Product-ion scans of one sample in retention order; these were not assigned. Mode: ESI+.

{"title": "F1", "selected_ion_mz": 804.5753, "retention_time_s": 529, "ions": {"117.091": 100,"175.134": 97,"186.124": 60,"215.147": 55,"233.175": 52,"244.165": 94,"273.186": 65,"800.541": 70,"801.039": 47,"801.543": 48}}

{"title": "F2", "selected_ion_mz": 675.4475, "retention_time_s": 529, "ions": {"97.066": 6,"235.158": 6,"337.108": 54,"338.109": 12,"365.135": 98,"366.138": 8,"537.490": 7,"672.967": 10,"673.470": 21,"675.452": 100}}

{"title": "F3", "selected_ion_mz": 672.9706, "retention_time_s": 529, "ions": {"81.031": 35,"99.082": 35,"115.075": 59,"235.163": 39,"669.433": 61,"669.932": 55,"670.435": 55,"670.489": 35,"670.936": 37,"672.969": 100}}

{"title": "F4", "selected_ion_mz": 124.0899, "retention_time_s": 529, "ions": {"115.966": 6,"124.088": 100}}

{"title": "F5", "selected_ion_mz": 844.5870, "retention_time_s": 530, "ions": {"365.136": 100,"366.143": 35,"666.629": 12,"815.572": 12,"840.610": 11,"841.231": 26,"841.583": 21,"842.112": 11,"842.614": 23,"844.584": 67}}

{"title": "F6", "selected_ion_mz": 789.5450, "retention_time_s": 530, "ions": {"87.045": 36,"175.134": 11,"229.144": 13,"233.178": 24,"291.221": 10,"785.521": 72,"786.014": 100,"786.521": 68,"787.021": 18,"787.554": 16}}

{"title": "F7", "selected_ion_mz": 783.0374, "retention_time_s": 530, "ions": {"87.045": 100,"184.072": 19,"203.131": 22,"337.107": 22,"762.519": 20,"763.021": 17,"779.545": 22,"781.062": 34,"781.224": 17,"783.048": 88}}

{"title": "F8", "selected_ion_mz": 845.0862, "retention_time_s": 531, "ions": {"282.280": 13,"337.102": 13,"365.138": 30,"366.144": 10,"841.561": 12,"842.103": 22,"842.611": 28,"842.690": 9,"843.562": 10,"845.087": 100}}

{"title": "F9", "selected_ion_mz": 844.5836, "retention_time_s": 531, "ions": {"117.090": 7,"186.127": 4,"365.142": 8,"684.643": 7,"841.543": 6,"841.668": 5,"842.110": 23,"842.602": 21,"842.694": 4,"844.582": 100}}

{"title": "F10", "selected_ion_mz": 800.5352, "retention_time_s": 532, "ions": {"117.092": 16,"175.135": 14,"233.176": 11,"365.136": 13,"777.541": 12,"797.047": 12,"797.538": 14,"798.065": 19,"798.552": 18,"800.542": 100}}

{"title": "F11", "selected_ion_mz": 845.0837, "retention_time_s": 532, "ions": {"117.094": 4,"175.131": 4,"365.141": 3,"447.290": 3,"841.221": 4,"842.106": 14,"842.607": 15,"843.109": 9,"843.567": 9,"845.083": 100}}

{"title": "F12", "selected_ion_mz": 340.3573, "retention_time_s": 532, "ions": {"129.059": 4,"163.078": 10,"184.173": 4,"195.176": 4,"199.195": 4,"295.187": 4,"338.074": 6,"338.107": 44,"338.345": 18,"340.356": 100}}

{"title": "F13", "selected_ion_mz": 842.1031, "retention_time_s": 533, "ions": {"99.082": 16,"117.090": 47,"175.135": 39,"273.183": 23,"337.103": 27,"365.139": 26,"737.506": 16,"834.603": 19,"839.571": 27,"842.106": 100}}

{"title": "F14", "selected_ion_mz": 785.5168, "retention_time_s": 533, "ions": {"87.044": 11,"200.121": 3,"203.127": 3,"229.143": 3,"762.518": 3,"763.014": 3,"763.526": 2,"783.037": 36,"783.538": 33,"785.514": 100}}

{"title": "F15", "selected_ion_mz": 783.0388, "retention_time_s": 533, "ions": {"87.044": 81,"258.165": 10,"762.508": 38,"763.015": 24,"779.519": 14,"780.521": 11,"780.562": 22,"781.059": 15,"781.526": 14,"783.039": 100}}

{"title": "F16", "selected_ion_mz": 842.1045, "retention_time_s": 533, "ions": {"99.080": 21,"117.091": 51,"233.169": 18,"337.104": 26,"366.140": 20,"389.253": 15,"429.286": 15,"833.584": 16,"839.575": 39,"842.102": 100}}

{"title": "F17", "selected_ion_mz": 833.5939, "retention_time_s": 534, "ions": {"101.097": 31,"117.092": 100,"175.133": 55,"186.125": 44,"215.146": 50,"233.176": 46,"244.166": 50,"273.188": 39,"302.207": 16,"331.229": 24}}

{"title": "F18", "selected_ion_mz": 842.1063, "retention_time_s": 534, "ions": {"87.043": 15,"175.133": 22,"389.255": 13,"447.294": 20,"621.418": 15,"737.502": 15,"834.090": 16,"839.608": 18,"840.147": 17,"842.099": 100}}

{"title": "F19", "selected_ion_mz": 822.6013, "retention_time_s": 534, "ions": {"99.082": 26,"117.091": 100,"175.133": 72,"176.137": 17,"195.153": 18,"204.154": 22,"233.176": 64,"262.198": 36,"291.219": 18,"337.108": 18}}

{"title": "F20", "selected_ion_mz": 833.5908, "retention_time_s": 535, "ions": {"99.080": 23,"117.092": 100,"175.133": 56,"186.124": 38,"215.146": 61,"233.175": 57,"244.166": 39,"273.189": 41,"302.208": 39,"331.232": 30}}

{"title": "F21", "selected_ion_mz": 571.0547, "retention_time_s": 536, "ions": {"117.092": 7,"186.124": 7,"244.169": 7,"247.827": 5,"312.314": 5,"337.105": 5,"380.244": 5,"505.332": 5,"569.316": 4,"571.054": 100}}

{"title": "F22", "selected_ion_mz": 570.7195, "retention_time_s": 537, "ions": {"157.126": 6,"282.273": 5,"283.285": 8,"284.287": 9,"311.314": 8,"312.313": 6,"563.369": 5,"567.575": 15,"568.575": 8,"570.718": 100}}

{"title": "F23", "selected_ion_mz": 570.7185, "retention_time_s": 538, "ions": {"81.029": 5,"117.094": 8,"283.285": 14,"284.286": 5,"300.311": 10,"310.313": 9,"311.310": 8,"567.584": 14,"568.569": 6,"570.719": 100}}

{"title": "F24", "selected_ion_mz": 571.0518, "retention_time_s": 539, "ions": {"117.091": 10,"186.123": 15,"247.830": 12,"282.281": 21,"283.278": 17,"310.308": 12,"312.320": 18,"567.581": 15,"568.572": 10,"571.052": 100}}

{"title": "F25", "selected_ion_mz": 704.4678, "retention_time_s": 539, "ions": {"157.122": 22,"184.074": 26,"206.141": 17,"337.106": 17,"365.137": 100,"681.967": 14,"701.496": 24,"702.001": 23,"702.493": 66,"704.472": 97}}

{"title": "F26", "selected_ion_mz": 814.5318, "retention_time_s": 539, "ions": {"87.041": 7,"115.074": 6,"145.089": 4,"338.107": 6,"438.286": 5,"764.526": 5,"791.546": 6,"812.063": 25,"812.566": 19,"814.540": 100}}

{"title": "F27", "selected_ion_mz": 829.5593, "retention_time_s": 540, "ions": {"101.095": 49,"117.091": 71,"157.106": 29,"175.133": 64,"186.124": 36,"233.174": 37,"273.190": 37,"563.378": 31,"679.466": 35,"829.560": 100}}

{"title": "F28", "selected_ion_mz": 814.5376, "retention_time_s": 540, "ions": {"87.045": 23,"117.089": 5,"203.128": 5,"337.104": 7,"763.519": 4,"791.540": 9,"792.041": 7,"812.058": 42,"812.557": 26,"814.536": 100}}

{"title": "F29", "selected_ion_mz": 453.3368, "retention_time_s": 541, "ions": {"90.972": 9,"141.129": 4,"187.003": 13,"187.038": 47,"192.112": 5,"284.819": 5,"407.300": 4,"413.267": 4,"451.257": 6,"453.333": 100}}

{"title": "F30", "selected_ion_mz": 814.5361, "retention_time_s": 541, "ions": {"87.043": 16,"229.142": 5,"233.175": 4,"791.535": 4,"792.041": 5,"792.530": 3,"811.612": 3,"812.058": 33,"812.563": 38,"814.540": 100}}

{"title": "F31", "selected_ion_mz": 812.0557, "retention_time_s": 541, "ions": {"87.045": 49,"117.090": 15,"203.128": 12,"233.176": 12,"762.514": 14,"791.531": 26,"792.034": 18,"809.582": 29,"810.087": 25,"812.057": 100}}

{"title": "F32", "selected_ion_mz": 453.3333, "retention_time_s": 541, "ions": {"90.976": 8,"99.119": 8,"187.037": 78,"188.040": 17,"226.954": 6,"241.889": 10,"286.836": 8,"451.285": 7,"451.464": 8,"453.333": 100}}

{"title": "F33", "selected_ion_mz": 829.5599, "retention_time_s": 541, "ions": {"101.096": 14,"117.090": 19,"175.136": 23,"244.167": 19,"273.187": 14,"331.230": 14,"389.242": 18,"827.078": 17,"827.588": 15,"829.554": 100}}

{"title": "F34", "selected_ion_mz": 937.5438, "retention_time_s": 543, "ions": {"265.144": 39,"337.106": 29,"338.104": 42,"807.403": 29,"808.415": 68,"895.636": 30,"933.714": 30,"935.537": 100,"935.698": 30,"935.771": 32}}

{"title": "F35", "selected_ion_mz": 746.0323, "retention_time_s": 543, "ions": {"87.043": 31,"99.080": 49,"108.086": 42,"117.091": 74,"157.121": 63,"175.137": 100,"233.179": 45,"255.166": 23,"425.311": 25,"621.420": 23}}

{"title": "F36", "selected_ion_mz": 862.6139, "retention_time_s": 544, "ions": {"101.096": 33,"117.090": 100,"175.133": 55,"186.124": 34,"215.144": 30,"233.173": 38,"244.165": 41,"273.189": 29,"291.217": 28,"302.210": 41}}

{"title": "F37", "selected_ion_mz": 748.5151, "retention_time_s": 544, "ions": {"117.092": 14,"157.122": 12,"175.131": 17,"215.151": 12,"233.179": 17,"745.187": 19,"745.519": 20,"746.026": 18,"746.542": 27,"748.513": 100}}

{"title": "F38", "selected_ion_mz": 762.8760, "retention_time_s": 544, "ions": {"81.031": 73,"87.043": 81,"101.071": 98,"175.134": 88,"293.209": 69,"447.298": 88,"505.335": 90,"679.465": 64,"760.197": 65,"762.880": 100}}

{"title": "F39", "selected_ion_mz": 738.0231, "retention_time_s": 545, "ions": {"117.091": 58,"157.122": 47,"175.132": 30,"206.138": 36,"233.174": 46,"235.161": 31,"733.999": 49,"734.497": 83,"735.451": 100,"736.454": 35}}

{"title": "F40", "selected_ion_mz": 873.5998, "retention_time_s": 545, "ions": {"460.224": 7,"533.255": 25,"534.258": 11,"592.266": 13,"593.275": 43,"594.279": 16,"870.567": 7,"871.129": 18,"871.574": 99,"873.603": 100}}

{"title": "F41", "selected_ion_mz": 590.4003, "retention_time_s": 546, "ions": {"81.032": 6,"99.081": 3,"117.092": 7,"309.321": 4,"310.310": 5,"389.246": 3,"587.550": 100,"588.376": 3,"588.553": 44,"590.402": 82}}

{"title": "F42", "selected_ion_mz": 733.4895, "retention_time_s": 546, "ions": {"87.043": 6,"99.079": 8,"117.091": 11,"157.122": 20,"166.097": 6,"175.134": 9,"215.165": 11,"731.018": 20,"731.507": 21,"733.492": 100}}

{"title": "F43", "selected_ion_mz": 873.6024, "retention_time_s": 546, "ions": {"460.223": 6,"533.256": 24,"534.257": 8,"592.270": 11,"593.277": 39,"594.279": 11,"870.571": 6,"871.128": 18,"871.574": 72,"873.604": 100}}

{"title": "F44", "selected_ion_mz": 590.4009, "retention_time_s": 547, "ions": {"117.092": 4,"157.104": 4,"283.256": 4,"310.310": 8,"563.380": 6,"587.552": 100,"588.399": 8,"588.552": 45,"588.888": 5,"590.403": 98}}

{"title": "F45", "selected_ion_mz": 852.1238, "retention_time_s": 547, "ions": {"87.043": 27,"99.082": 32,"115.077": 51,"117.091": 94,"175.134": 100,"204.155": 47,"233.174": 83,"262.196": 29,"291.217": 54,"808.023": 28}}

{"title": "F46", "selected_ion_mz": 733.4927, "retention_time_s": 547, "ions": {"99.079": 10,"117.090": 9,"157.118": 8,"206.136": 11,"215.167": 8,"235.162": 7,"729.737": 8,"731.013": 30,"731.521": 22,"733.492": 100}}

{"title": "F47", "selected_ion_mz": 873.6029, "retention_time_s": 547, "ions": {"460.226": 4,"533.256": 19,"534.258": 9,"592.268": 13,"593.276": 32,"594.278": 9,"870.566": 7,"871.128": 19,"871.573": 68,"873.603": 100}}

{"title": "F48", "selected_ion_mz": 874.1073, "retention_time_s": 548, "ions": {"533.255": 17,"534.258": 7,"592.270": 9,"593.275": 29,"594.280": 10,"871.125": 19,"871.575": 59,"872.138": 11,"872.580": 47,"874.106": 100}}

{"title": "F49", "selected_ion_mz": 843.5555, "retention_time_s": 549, "ions": {"87.044": 16,"117.092": 7,"145.088": 6,"258.164": 5,"820.551": 14,"821.055": 14,"841.073": 25,"841.252": 13,"841.581": 30,"843.559": 100}}

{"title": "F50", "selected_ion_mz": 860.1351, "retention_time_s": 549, "ions": {"99.080": 60,"117.092": 100,"175.132": 93,"233.176": 61,"273.188": 62,"302.209": 63,"505.340": 69,"563.380": 56,"621.418": 64,"858.581": 93}}

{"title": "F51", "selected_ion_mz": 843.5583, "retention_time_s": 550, "ions": {"87.044": 14,"820.559": 3,"821.051": 6,"821.556": 3,"840.913": 3,"841.087": 25,"841.234": 5,"841.579": 31,"841.697": 4,"843.558": 100}}

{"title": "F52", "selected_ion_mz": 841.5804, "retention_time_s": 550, "ions": {"87.043": 37,"203.126": 9,"820.549": 17,"821.060": 19,"821.561": 10,"838.603": 14,"839.113": 12,"839.605": 12,"839.928": 8,"841.580": 100}}

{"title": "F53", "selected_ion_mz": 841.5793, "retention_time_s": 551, "ions": {"87.045": 45,"117.092": 15,"203.124": 24,"258.165": 25,"820.555": 33,"821.062": 23,"838.608": 16,"839.097": 20,"839.617": 17,"841.582": 100}}

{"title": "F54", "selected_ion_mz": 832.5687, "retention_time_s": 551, "ions": {"81.032": 17,"87.044": 100,"117.090": 10,"157.121": 12,"175.133": 14,"200.121": 16,"203.127": 27,"229.143": 24,"233.179": 12,"258.164": 20}}

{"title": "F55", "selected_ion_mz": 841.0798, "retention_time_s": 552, "ions": {"87.044": 100,"175.135": 14,"262.252": 12,"337.107": 22,"820.550": 42,"821.058": 24,"837.061": 14,"838.625": 21,"839.106": 36,"841.080": 90}}

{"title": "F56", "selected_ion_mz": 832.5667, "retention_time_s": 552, "ions": {"81.030": 11,"87.044": 100,"117.093": 14,"145.089": 10,"157.126": 16,"175.133": 10,"186.125": 10,"200.124": 19,"203.129": 22,"258.156": 10}}

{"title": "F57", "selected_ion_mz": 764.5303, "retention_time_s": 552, "ions": {"87.044": 15,"117.091": 22,"175.133": 11,"233.177": 8,"380.247": 8,"525.859": 9,"737.499": 9,"762.538": 23,"762.876": 32,"764.528": 100}}

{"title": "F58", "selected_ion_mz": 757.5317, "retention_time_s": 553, "ions": {"81.031": 60,"99.080": 78,"101.096": 42,"117.090": 100,"175.132": 55,"247.833": 51,"305.870": 41,"409.265": 53,"447.301": 51,"496.335": 63}}

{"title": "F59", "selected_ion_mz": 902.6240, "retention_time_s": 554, "ions": {"215.147": 10,"389.247": 7,"732.635": 12,"733.660": 8,"899.138": 11,"899.615": 11,"899.671": 13,"900.496": 8,"900.656": 34,"902.624": 100}}

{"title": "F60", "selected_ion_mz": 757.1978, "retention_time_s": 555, "ions": {"99.080": 62,"115.077": 52,"117.091": 100,"157.121": 89,"175.132": 56,"233.175": 53,"467.303": 77,"505.339": 92,"525.856": 51,"679.456": 54}}

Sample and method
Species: Homo sapiens
Acquired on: maXis
Preparation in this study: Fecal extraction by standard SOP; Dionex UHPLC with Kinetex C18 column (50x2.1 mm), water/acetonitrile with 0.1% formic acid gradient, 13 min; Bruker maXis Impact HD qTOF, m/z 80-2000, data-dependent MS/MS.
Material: feces
Study: Danone fermentation study
Repository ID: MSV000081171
